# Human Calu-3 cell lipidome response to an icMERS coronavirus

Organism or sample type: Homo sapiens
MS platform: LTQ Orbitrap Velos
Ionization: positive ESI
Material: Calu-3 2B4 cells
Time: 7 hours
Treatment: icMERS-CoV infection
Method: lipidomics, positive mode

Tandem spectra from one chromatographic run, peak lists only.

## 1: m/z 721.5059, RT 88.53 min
masses <- c(184.0348, 397.3044, 597.6420, 636.6196, 661.5616, 662.6606, 663.5253, 685.8390, 702.7664, 703.6940)
heights <- c(30, 28, 17, 17, 100, 18, 28, 18, 43, 68)

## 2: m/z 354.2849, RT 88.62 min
masses <- c(102.9982, 175.0152, 269.1208, 280.1570, 294.2370, 295.0533, 296.1812, 318.3235, 336.2155, 337.3106)
heights <- c(100, 42, 3, 2, 4, 3, 4, 2, 17, 21)

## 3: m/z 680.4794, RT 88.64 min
masses <- c(595.5098, 598.5501, 599.2999, 620.6385, 621.8930, 622.7487, 624.5337, 661.8876, 662.6786, 663.5301)
heights <- c(35, 14, 12, 43, 18, 25, 39, 14, 100, 54)

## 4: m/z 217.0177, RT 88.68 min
masses <- c(115.0422, 154.9999, 157.0376, 157.9510, 173.0749, 173.9828, 175.1057, 176.0573, 199.1292, 200.0168)
heights <- c(6, 16, 100, 10, 24, 9, 10, 7, 25, 5)

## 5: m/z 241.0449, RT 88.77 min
masses <- c(139.9687, 139.9975, 140.9815, 158.0081, 163.9687, 163.9976, 180.9950, 181.0241, 181.9793, 182.9920)
heights <- c(38, 96, 12, 11, 27, 44, 21, 66, 100, 55)

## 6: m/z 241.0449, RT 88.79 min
masses <- c(139.1397, 180.1801, 181.0240, 181.9783, 183.1066, 195.0766, 198.9281, 205.1682, 223.1355, 224.2015)
heights <- c(3, 5, 100, 40, 6, 4, 12, 4, 44, 6)

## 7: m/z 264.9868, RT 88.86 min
masses <- c(95.0855, 104.9924, 123.1167, 221.9927, 222.9771, 223.9785, 224.9793, 241.9887, 247.2428, 264.9873)
heights <- c(2, 2, 2, 6, 100, 27, 3, 3, 7, 82)

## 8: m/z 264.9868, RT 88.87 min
masses <- c(81.0682, 95.0364, 135.1125, 149.1749, 163.1687, 191.1212, 205.1092, 207.1615, 246.2038, 247.1790)
heights <- c(8, 5, 8, 6, 7, 9, 11, 7, 20, 100)

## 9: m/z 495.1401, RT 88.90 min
masses <- c(95.0857, 104.9922, 109.1010, 217.0184, 259.0652, 327.0782, 330.2517, 383.1411, 435.2378, 439.2036)
heights <- c(1, 2, 1, 3, 100, 14, 1, 44, 1, 66)

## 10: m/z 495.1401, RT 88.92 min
masses <- c(259.0141, 383.1479, 410.0200, 413.2334, 435.3457, 437.3628, 439.2493, 476.4307, 477.4103, 478.3801)
heights <- c(100, 7, 4, 8, 10, 3, 79, 14, 15, 5)

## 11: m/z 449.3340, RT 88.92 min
masses <- c(104.9922, 117.9224, 137.1301, 137.9990, 149.0235, 150.0281, 179.0273, 294.2325, 389.2307, 431.4006)
heights <- c(47, 29, 30, 31, 53, 49, 100, 29, 52, 43)

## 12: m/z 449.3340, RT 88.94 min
masses <- c(141.1346, 142.0407, 290.0786, 291.1258, 308.2382, 309.2710, 389.2186, 391.2863, 431.3188, 432.3871)
heights <- c(25, 16, 21, 28, 14, 14, 33, 22, 100, 14)

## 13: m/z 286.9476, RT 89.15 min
masses <- c(104.9408, 205.0318, 213.1239, 227.2309, 229.0843, 244.1779, 245.1200, 251.2517, 269.2942, 270.2298)
heights <- c(100, 14, 11, 13, 15, 9, 11, 7, 48, 9)

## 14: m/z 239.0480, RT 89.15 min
masses <- c(116.9682, 117.9715, 138.0008, 162.0009, 179.0274, 180.9954, 182.1542, 195.0366, 196.0400, 197.0413)
heights <- c(38, 17, 22, 10, 32, 14, 5, 47, 100, 28)

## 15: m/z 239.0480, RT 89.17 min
masses <- c(133.0180, 178.1389, 178.9746, 181.0825, 182.0840, 194.9747, 195.9958, 197.0404, 221.1655, 222.0447)
heights <- c(2, 4, 51, 3, 4, 43, 100, 20, 19, 2)

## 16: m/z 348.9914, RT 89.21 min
masses <- c(233.0878, 267.0536, 289.1576, 291.3059, 306.1395, 307.3286, 330.2668, 331.2526, 332.2975, 340.3057)
heights <- c(13, 24, 34, 22, 15, 25, 23, 100, 23, 14)

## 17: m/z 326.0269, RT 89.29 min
masses <- c(91.0541, 222.9939, 223.9786, 224.9794, 233.1658, 248.9743, 265.0050, 266.0063, 266.9900, 267.1167)
heights <- c(1, 4, 10, 44, 2, 2, 3, 41, 100, 1)

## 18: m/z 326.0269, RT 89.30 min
masses <- c(193.1263, 265.2462, 266.0815, 267.1094, 268.2067, 283.1827, 284.3313, 307.3477, 308.2485, 309.3413)
heights <- c(14, 32, 82, 37, 16, 17, 14, 82, 100, 44)

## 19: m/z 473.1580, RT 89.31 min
masses <- c(103.0752, 104.9922, 116.9680, 195.0363, 237.0828, 253.1405, 296.9426, 325.1661, 361.1569, 417.2196)
heights <- c(10, 20, 8, 78, 42, 4, 7, 5, 40, 100)

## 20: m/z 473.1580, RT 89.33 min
masses <- c(194.9785, 237.0241, 291.0851, 413.2611, 415.1638, 417.2973, 437.2243, 454.4402, 455.4679, 456.4319)
heights <- c(16, 100, 5, 18, 12, 87, 8, 9, 27, 5)

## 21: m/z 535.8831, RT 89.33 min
masses <- c(281.0519, 299.0634, 302.9096, 304.9046, 320.9200, 322.9153, 358.8442, 417.8575, 433.8520, 476.8708)
heights <- c(15, 11, 18, 10, 21, 14, 26, 100, 12, 65)

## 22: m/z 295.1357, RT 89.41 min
masses <- c(123.0649, 179.0919, 235.0553, 237.0698, 249.1869, 253.2589, 259.2640, 276.3428, 277.2391, 278.2481)
heights <- c(10, 16, 39, 36, 11, 13, 14, 10, 100, 19)

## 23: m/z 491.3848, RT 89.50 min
masses <- c(403.4411, 409.1110, 419.0862, 431.2976, 433.2893, 447.3963, 449.1559, 455.3600, 473.4251, 474.3921)
heights <- c(12, 27, 7, 45, 19, 7, 7, 9, 100, 25)

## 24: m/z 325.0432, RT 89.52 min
masses <- c(192.9947, 251.1651, 264.2851, 265.1440, 266.0600, 267.1109, 279.2107, 289.2152, 306.3072, 307.2183)
heights <- c(11, 10, 12, 45, 13, 17, 10, 16, 28, 100)

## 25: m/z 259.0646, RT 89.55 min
masses <- c(90.0670, 156.9899, 185.0564, 198.8650, 208.0861, 216.1721, 217.1125, 223.1530, 241.2576, 242.1758)
heights <- c(10, 17, 16, 12, 10, 25, 100, 12, 54, 32)

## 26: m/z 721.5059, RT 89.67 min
masses <- c(184.0749, 397.3084, 639.6881, 661.4833, 662.5782, 663.5331, 685.4966, 702.8257, 703.6760, 704.5201)
heights <- c(71, 27, 23, 90, 24, 41, 40, 28, 100, 31)

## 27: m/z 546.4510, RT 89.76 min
masses <- c(447.4628, 461.1893, 485.5154, 486.3702, 487.2300, 488.4126, 510.4617, 527.6500, 528.5577, 529.4615)
heights <- c(28, 20, 9, 13, 15, 7, 9, 11, 53, 100)

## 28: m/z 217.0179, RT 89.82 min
masses <- c(111.0352, 146.9622, 155.0663, 156.1374, 157.1168, 157.9994, 173.0893, 189.1142, 198.0727, 199.2467)
heights <- c(5, 7, 18, 5, 100, 13, 34, 6, 6, 27)

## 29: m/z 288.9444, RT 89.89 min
masses <- c(104.9923, 106.0862, 116.9090, 144.9407, 172.9721, 173.9315, 174.9148, 174.9463, 227.2009, 228.2035)
heights <- c(100, 58, 11, 6, 32, 3, 37, 7, 37, 5)

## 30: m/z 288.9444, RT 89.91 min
masses <- c(88.0193, 104.9711, 106.0230, 227.2107, 228.1699, 229.0736, 230.9477, 247.0823, 270.2794, 271.1762)
heights <- c(11, 66, 100, 28, 11, 27, 15, 11, 17, 25)
